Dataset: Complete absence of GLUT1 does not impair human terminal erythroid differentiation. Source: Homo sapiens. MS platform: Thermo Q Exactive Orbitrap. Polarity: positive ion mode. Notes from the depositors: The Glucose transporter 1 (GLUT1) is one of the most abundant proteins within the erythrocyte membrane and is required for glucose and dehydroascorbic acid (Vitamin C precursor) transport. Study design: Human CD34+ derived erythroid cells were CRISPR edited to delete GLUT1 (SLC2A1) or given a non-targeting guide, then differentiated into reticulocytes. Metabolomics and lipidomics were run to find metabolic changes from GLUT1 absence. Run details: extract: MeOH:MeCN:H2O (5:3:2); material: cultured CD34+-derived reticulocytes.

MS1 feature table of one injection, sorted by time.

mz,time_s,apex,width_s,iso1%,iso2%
147.0763,290,1.4e4,20,-,-
313.2732,290,1.0e4,10,-,-
128.1184,290,9.1e3,10,-,-
226.9543,290,8.9e3,7,-,-
137.0596,291,8.2e3,5,-,-
101.0120,292,1.0e4,7,-,-
703.2134,292,9.9e3,6,-,-
131.9510,292,9.0e3,7,-,-
81.0151,292,7.2e3,3,-,-
101.0238,292,7.2e3,4,-,-
115.0870,293,9.8e3,14,-,-
116.9623,293,8.0e3,10,-,-
114.9612,293,8.4e3,2,-,-
170.9731,293,7.9e3,4,-,-
119.0818,294,1.2e4,16,-,-
172.1695,294,7.5e3,5,-,-
684.2022,294,8.9e3,6,-,-
521.1356,294,8.2e3,5,-,-
324.2165,296,8.3e3,5,-,-
181.1223,296,8.0e3,5,-,-
348.0700,296,7.6e3,5,-,-
